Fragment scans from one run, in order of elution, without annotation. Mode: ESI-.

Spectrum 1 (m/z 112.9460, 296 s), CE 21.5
HIGH (above 50% of base peak) at m/z 68.9942.

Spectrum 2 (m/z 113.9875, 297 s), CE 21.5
HIGH (above 50% of base peak) at m/z 68.9942 / 69.9976.
MID (10-50%) at m/z 97.9299 / 113.9878.
LOW (below 10%) at m/z 66.9803.

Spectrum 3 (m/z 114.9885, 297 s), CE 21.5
HIGH (above 50% of base peak) at m/z 99.9243.
MID (10-50%) at m/z 68.9943.
LOW (below 10%) at m/z 97.9298.

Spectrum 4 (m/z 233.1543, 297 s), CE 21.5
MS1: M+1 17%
HIGH (above 50% of base peak) at m/z 233.1544.
MID (10-50%) at m/z 70.3313.
LOW (below 10%) at m/z 51.2904 / 61.4073 / 76.3057 / 162.0583.

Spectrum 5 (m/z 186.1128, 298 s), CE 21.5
HIGH (above 50% of base peak) at m/z 125.0957 / 186.1127.
MID (10-50%) at m/z 141.9038 / 142.8965 / 158.8916.

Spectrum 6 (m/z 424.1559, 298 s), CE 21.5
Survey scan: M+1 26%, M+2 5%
HIGH (above 50% of base peak) at m/z 99.9243 / 379.1581.
MID (10-50%) at m/z 100.9321 / 115.9193 / 144.9222.
LOW (below 10%) at m/z 116.9270.

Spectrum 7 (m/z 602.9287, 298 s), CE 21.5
HIGH (above 50% of base peak) at m/z 70.0068 / 70.0111.
MID (10-50%) at m/z 263.7407 / 315.0952 / 372.1550 / 584.3655.

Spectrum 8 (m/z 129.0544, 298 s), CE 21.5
HIGH (above 50% of base peak) at m/z 85.0280 / 99.9242.
MID (10-50%) at m/z 61.9495.

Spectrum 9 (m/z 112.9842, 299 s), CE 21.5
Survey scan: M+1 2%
HIGH (above 50% of base peak) at m/z 68.9942.
LOW (below 10%) at m/z 69.4673 / 112.9842.

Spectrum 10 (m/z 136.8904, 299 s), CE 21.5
HIGH (above 50% of base peak) at m/z 136.8904.
LOW (below 10%) at m/z 61.9921 / 70.0393 / 70.0436 / 93.0329 / 93.0442.

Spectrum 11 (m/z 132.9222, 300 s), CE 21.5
HIGH (above 50% of base peak) at m/z 115.9193.
MID (10-50%) at m/z 69.0935 / 132.9221.
LOW (below 10%) at m/z 100.9321 / 116.9192.

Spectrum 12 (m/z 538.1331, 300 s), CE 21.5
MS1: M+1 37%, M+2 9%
HIGH (above 50% of base peak) at m/z 99.9243 / 199.8502 / 200.8582 / 379.1584.
LOW (below 10%) at m/z 61.9889 / 115.9194 / 116.9271 / 156.9600 / 158.9749 / 258.9012 / 380.1673 / 479.0848.

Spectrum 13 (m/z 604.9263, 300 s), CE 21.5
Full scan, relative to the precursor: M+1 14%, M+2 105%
HIGH (above 50% of base peak) at m/z 62.0409 / 216.1451 / 242.1809 / 453.2639 / 499.8588 / 520.4907.

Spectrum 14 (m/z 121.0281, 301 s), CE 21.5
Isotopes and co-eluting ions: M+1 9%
HIGH (above 50% of base peak) at m/z 121.0281.
LOW (below 10%) at m/z 52.0361 / 72.9667 / 78.0719 / 79.0412.

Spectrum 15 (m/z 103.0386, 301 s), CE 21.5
HIGH (above 50% of base peak) at m/z 57.0331 / 100.9247.
MID (10-50%) at m/z 59.0124 / 78.8851 / 103.0383.

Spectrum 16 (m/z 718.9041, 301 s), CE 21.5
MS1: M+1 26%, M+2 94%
HIGH (above 50% of base peak) at m/z 69.0369 / 158.9743.
MID (10-50%) at m/z 100.9321 / 115.9191.
LOW (below 10%) at m/z 113.9244 / 156.9804 / 178.9418 / 184.7797 / 329.7044 / 415.1208 / 466.2082.

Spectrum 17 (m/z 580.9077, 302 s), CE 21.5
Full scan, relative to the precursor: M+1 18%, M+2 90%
HIGH (above 50% of base peak) at m/z 60.0438 / 89.0844 / 93.8970 / 112.9839 / 174.9119 / 180.0713 / 215.8585 / 310.7840 / 528.1951.

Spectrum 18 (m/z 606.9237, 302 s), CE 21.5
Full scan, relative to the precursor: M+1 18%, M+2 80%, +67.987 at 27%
HIGH (above 50% of base peak) at m/z 51.0759 / 86.0493 / 171.1022 / 246.9696 / 547.0036.

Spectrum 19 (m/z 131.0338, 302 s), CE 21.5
HIGH (above 50% of base peak) at m/z 99.9243 / 113.9248.
MID (10-50%) at m/z 70.9050 / 87.0435 / 131.0338.
LOW (below 10%) at m/z 84.8864 / 85.0276 / 85.0644.

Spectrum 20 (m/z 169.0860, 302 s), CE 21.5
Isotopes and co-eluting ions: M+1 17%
HIGH (above 50% of base peak) at m/z 70.0342 / 125.0958.
MID (10-50%) at m/z 169.0863.
LOW (below 10%) at m/z 71.0486 / 90.8616 / 100.0575.

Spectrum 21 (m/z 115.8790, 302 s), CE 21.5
HIGH (above 50% of base peak) at m/z 99.9243.

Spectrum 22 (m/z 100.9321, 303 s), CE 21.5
HIGH (above 50% of base peak) at m/z 100.9321.
LOW (below 10%) at m/z 70.0246 / 70.0286.

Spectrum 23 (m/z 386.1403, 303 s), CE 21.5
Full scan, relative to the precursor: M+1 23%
HIGH (above 50% of base peak) at m/z 99.9243 / 341.1425.
MID (10-50%) at m/z 100.9326 / 115.9193 / 144.9224 / 250.9859.
LOW (below 10%) at m/z 59.0832 / 89.0700 / 128.9987 / 147.0451 / 224.7677 / 238.2191.

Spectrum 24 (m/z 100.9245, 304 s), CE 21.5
HIGH (above 50% of base peak) at m/z 100.9321.
MID (10-50%) at m/z 99.9243 / 100.9245.
LOW (below 10%) at m/z 100.9679.

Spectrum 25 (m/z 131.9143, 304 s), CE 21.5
HIGH (above 50% of base peak) at m/z 115.9193.
MID (10-50%) at m/z 99.9243.
LOW (below 10%) at m/z 100.9322.

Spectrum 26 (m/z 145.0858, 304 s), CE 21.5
HIGH (above 50% of base peak) at m/z 100.9321 / 115.9193.
MID (10-50%) at m/z 116.9195.
LOW (below 10%) at m/z 99.9241 / 101.9321 / 116.9272.

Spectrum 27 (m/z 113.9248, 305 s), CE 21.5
HIGH (above 50% of base peak) at m/z 113.9248.
MID (10-50%) at m/z 68.9942 / 69.9975 / 97.9296.
LOW (below 10%) at m/z 59.0485 / 70.0277 / 79.0360.

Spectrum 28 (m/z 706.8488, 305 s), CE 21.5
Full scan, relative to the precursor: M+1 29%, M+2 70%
HIGH (above 50% of base peak) at m/z 115.9193 / 144.9222.
MID (10-50%) at m/z 100.9319.
LOW (below 10%) at m/z 171.8297 / 195.1651 / 303.1302 / 394.6933 / 400.6516 / 425.0266 / 479.1799 / 564.6742 / 567.8052 / 603.3290 / 627.7534.

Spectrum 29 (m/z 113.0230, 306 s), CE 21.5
HIGH (above 50% of base peak) at m/z 68.9942.

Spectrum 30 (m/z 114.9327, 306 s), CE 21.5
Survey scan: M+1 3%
HIGH (above 50% of base peak) at m/z 99.9243 / 114.9327.
MID (10-50%) at m/z 68.9943 / 69.9849.
LOW (below 10%) at m/z 69.9892 / 97.9298.

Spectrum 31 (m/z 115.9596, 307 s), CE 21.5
HIGH (above 50% of base peak) at m/z 99.9243.
MID (10-50%) at m/z 70.4507.
LOW (below 10%) at m/z 115.9615.

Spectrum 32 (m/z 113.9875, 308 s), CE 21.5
HIGH (above 50% of base peak) at m/z 68.9942 / 69.9975.
MID (10-50%) at m/z 97.9299 / 113.9875.
LOW (below 10%) at m/z 52.9609.

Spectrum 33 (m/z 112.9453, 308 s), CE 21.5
HIGH (above 50% of base peak) at m/z 68.9942.

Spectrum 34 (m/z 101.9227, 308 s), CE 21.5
HIGH (above 50% of base peak) at m/z 99.9243.
MID (10-50%) at m/z 101.9226.

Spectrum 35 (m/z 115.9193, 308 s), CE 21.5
HIGH (above 50% of base peak) at m/z 115.9193.
MID (10-50%) at m/z 99.9242.

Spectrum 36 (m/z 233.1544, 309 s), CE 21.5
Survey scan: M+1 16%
HIGH (above 50% of base peak) at m/z 233.1542.
LOW (below 10%) at m/z 79.0451 / 83.0484 / 128.8639 / 131.0070 / 161.8217 / 219.1153.

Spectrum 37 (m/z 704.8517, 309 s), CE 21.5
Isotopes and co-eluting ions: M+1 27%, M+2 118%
HIGH (above 50% of base peak) at m/z 115.9193 / 144.9221.
MID (10-50%) at m/z 71.0321 / 71.0364 / 100.9321.
LOW (below 10%) at m/z 195.2011 / 205.1040.

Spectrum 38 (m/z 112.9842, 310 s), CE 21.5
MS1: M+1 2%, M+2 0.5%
HIGH (above 50% of base peak) at m/z 68.9942.
MID (10-50%) at m/z 112.9842.

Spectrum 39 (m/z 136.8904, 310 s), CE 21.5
HIGH (above 50% of base peak) at m/z 136.8904.
LOW (below 10%) at m/z 93.0329 / 93.0442.

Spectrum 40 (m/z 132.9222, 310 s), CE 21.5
HIGH (above 50% of base peak) at m/z 115.9193.
MID (10-50%) at m/z 132.9221.
LOW (below 10%) at m/z 100.9321 / 116.9195.

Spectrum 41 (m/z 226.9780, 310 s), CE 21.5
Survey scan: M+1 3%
HIGH (above 50% of base peak) at m/z 112.9842.
LOW (below 10%) at m/z 68.9941 / 70.0374 / 70.0418.

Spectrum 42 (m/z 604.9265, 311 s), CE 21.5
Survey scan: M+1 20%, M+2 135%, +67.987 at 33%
HIGH (above 50% of base peak) at m/z 69.6014 / 69.6058.
MID (10-50%) at m/z 53.8385 / 102.0623 / 233.3906 / 244.7774 / 495.0574.

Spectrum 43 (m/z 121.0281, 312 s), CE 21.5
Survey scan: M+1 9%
HIGH (above 50% of base peak) at m/z 121.0281.
MID (10-50%) at m/z 70.8345.
LOW (below 10%) at m/z 83.3190 / 85.9260 / 92.2617.

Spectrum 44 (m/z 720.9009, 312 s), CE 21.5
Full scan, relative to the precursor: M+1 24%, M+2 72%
HIGH (above 50% of base peak) at m/z 158.9744.
MID (10-50%) at m/z 100.9321 / 115.9193.
LOW (below 10%) at m/z 156.9804 / 219.0765.

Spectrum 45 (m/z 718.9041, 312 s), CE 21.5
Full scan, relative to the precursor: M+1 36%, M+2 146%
HIGH (above 50% of base peak) at m/z 158.9744.
MID (10-50%) at m/z 100.9321 / 115.9192.
LOW (below 10%) at m/z 113.9254 / 116.9268 / 156.9792.

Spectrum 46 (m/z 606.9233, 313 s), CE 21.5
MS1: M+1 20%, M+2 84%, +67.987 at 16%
HIGH (above 50% of base peak) at m/z 145.1906 / 171.1020 / 260.9332 / 502.4759.

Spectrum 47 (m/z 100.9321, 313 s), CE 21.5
HIGH (above 50% of base peak) at m/z 100.9321.
LOW (below 10%) at m/z 70.0339.

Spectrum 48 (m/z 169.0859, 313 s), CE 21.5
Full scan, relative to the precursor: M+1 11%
HIGH (above 50% of base peak) at m/z 125.0957.
MID (10-50%) at m/z 70.8915 / 169.0864.
LOW (below 10%) at m/z 76.9191.

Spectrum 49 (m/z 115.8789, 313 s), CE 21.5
HIGH (above 50% of base peak) at m/z 99.9243.
LOW (below 10%) at m/z 115.8775.

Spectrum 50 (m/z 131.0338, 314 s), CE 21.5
HIGH (above 50% of base peak) at m/z 99.9242 / 113.9248.
MID (10-50%) at m/z 85.0643 / 87.0435 / 131.0334.
LOW (below 10%) at m/z 57.9897 / 68.9631 / 80.0548 / 95.0746 / 98.9375.

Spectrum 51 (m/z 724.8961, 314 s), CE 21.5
HIGH (above 50% of base peak) at m/z 158.9745.
MID (10-50%) at m/z 100.9323 / 115.9193.
LOW (below 10%) at m/z 84.9837 / 86.8884 / 116.9280 / 134.8971 / 172.0191.

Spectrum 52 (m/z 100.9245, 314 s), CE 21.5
HIGH (above 50% of base peak) at m/z 100.9245.
LOW (below 10%) at m/z 70.8191.

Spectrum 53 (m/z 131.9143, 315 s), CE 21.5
HIGH (above 50% of base peak) at m/z 115.9193.
MID (10-50%) at m/z 99.9242.
LOW (below 10%) at m/z 100.9321.

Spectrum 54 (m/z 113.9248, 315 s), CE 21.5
HIGH (above 50% of base peak) at m/z 113.9248.
MID (10-50%) at m/z 68.9942 / 69.9976 / 97.9298.

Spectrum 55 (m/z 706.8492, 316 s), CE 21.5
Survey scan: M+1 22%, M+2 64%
HIGH (above 50% of base peak) at m/z 115.9193 / 144.9223.
MID (10-50%) at m/z 100.9321.
LOW (below 10%) at m/z 56.9176 / 204.8924 / 300.9000 / 321.7291 / 419.9536 / 518.0149 / 589.2220.

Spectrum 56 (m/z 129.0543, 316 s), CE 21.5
HIGH (above 50% of base peak) at m/z 69.7809.
LOW (below 10%) at m/z 50.0983 / 51.5338 / 60.9917 / 61.5556 / 82.2948 / 99.9244.

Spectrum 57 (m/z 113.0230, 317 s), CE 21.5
HIGH (above 50% of base peak) at m/z 68.9942.

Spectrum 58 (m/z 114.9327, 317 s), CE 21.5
HIGH (above 50% of base peak) at m/z 99.9243 / 114.9326.
MID (10-50%) at m/z 68.9942.
LOW (below 10%) at m/z 97.9301.

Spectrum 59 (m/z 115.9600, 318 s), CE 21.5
HIGH (above 50% of base peak) at m/z 99.9243.
LOW (below 10%) at m/z 115.9612.

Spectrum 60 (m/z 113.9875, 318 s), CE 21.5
HIGH (above 50% of base peak) at m/z 68.9942 / 69.9976.
MID (10-50%) at m/z 71.0325 / 97.9298 / 113.9874.
LOW (below 10%) at m/z 84.1135.

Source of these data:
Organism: Solanum lycopersicum
Mass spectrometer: Thermo Q Exactive Plus Orbitrap
Study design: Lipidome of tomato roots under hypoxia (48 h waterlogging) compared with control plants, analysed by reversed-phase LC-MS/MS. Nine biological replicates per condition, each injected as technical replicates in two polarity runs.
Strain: Moneymaker
Extract: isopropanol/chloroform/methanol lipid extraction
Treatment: hypoxia (48 h waterlogging)
Method: C30 reversed phase, negative mode
Material: roots
Project: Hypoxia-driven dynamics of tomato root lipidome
